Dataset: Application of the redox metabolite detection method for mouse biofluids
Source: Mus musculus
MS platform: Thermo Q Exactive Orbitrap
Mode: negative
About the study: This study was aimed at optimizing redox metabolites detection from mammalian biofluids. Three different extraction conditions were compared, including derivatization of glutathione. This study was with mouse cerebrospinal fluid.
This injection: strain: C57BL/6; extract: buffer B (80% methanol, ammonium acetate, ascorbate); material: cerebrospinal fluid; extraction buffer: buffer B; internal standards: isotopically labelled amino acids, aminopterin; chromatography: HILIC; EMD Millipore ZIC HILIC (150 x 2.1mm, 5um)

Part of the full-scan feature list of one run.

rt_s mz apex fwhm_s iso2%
89 213.015 2.0e4 21 -
89 96.970 1.9e4 24 -
89 139.015 1.7e4 12 -
89 348.883 1.5e4 12 -
91 153.997 8.6e4 30 -
91 80.012 1.6e4 17 -
92 157.051 2.3e4 17 -
94 93.019 3.2e4 8 -
94 173.082 2.6e4 15 -
94 139.077 2.5e4 6 -
94 77.970 1.7e4 17 -
94 242.176 1.6e4 9 -
95 151.077 2.3e4 30 -
95 168.013 1.6e4 21 -
95 212.002 1.5e4 11 -
97 244.985 4.3e4 5 -
97 394.966 3.4e4 5 -
97 321.211 2.7e4 15 -
97 130.993 2.4e4 15 -
97 180.989 2.2e4 11 -
97 159.103 2.1e4 57 -
97 153.992 1.8e4 29 -
97 166.958 1.6e4 15 -
97 97.030 1.6e4 21 -
97 153.031 1.6e4 18 -
98 134.047 3.3e4 14 -
98 161.046 2.4e4 38 -
98 80.012 1.5e4 15 -
100 221.118 1.5e4 20 -
100 201.077 1.5e4 9 -
101 165.997 1.9e4 11 -
101 699.482 1.7e4 12 -
103 143.035 2.1e4 29 -
103 138.056 2.0e4 33 -
103 123.045 1.9e4 17 -
103 163.077 1.9e4 21 -
103 464.991 1.7e4 8 -
103 280.207 1.6e4 20 -
103 126.092 1.5e4 11 -
104 244.906 4.0e4 62 -
104 94.984 2.0e4 8 -
104 123.009 2.0e4 45 -
104 376.862 1.7e4 18 -
104 323.169 1.5e4 6 -
104 350.870 1.5e4 39 -
106 93.019 2.5e4 9 -
106 251.096 2.1e4 19 -
106 235.134 2.0e4 9 -
106 421.227 1.9e4 17 -
106 213.016 1.8e4 12 -
109 336.870 1.6e4 11 -
110 167.058 2.0e4 11 -
110 192.103 1.8e4 8 -
110 145.087 1.7e4 26 -
110 315.058 1.5e4 7 -
112 313.079 3.9e4 13 -
112 435.958 3.2e4 5 -
112 293.143 2.4e4 6 -
112 132.930 2.4e4 74 -
112 280.953 2.3e4 8 -
112 130.993 2.3e4 6 -
112 307.264 2.2e4 11 -
112 299.913 1.9e4 6 -
112 277.217 1.9e4 8 -
112 265.163 1.9e4 12 -
112 97.030 1.6e4 11 -
112 132.868 1.5e4 8 -
113 134.047 3.5e4 21 -
113 282.911 2.7e4 8 -
113 86.025 1.8e4 14 -
113 97.041 1.7e4 6 -
113 130.096 1.7e4 14 -
113 201.077 1.6e4 6 -
113 223.077 1.5e4 15 -
115 211.134 2.9e4 62 -
115 167.038 2.0e4 29 -
115 139.077 1.7e4 35 -
116 236.096 3.1e4 10 -
116 121.041 1.9e4 35 -
116 197.082 1.7e4 9 -
116 77.970 1.6e4 24 -
118 240.059 2.9e4 9 -
118 166.023 2.3e4 38 -
118 251.165 2.0e4 6 -
118 225.025 1.7e4 7 -
119 437.241 4.5e4 12 -
119 96.009 2.4e4 66 -
119 241.056 1.7e4 21 -
119 96.970 1.7e4 6 -
119 194.989 1.5e4 6 -
119 326.052 1.5e4 8 -
121 394.966 3.7e4 3 -
121 257.030 5.0e4 9 -
121 269.139 3.1e4 7 -
121 269.212 2.8e4 25 -
121 164.061 2.6e4 11 -
121 221.182 2.5e4 11 -
121 127.004 1.9e4 8 -
121 374.074 1.9e4 8 -
121 192.103 1.8e4 11 -
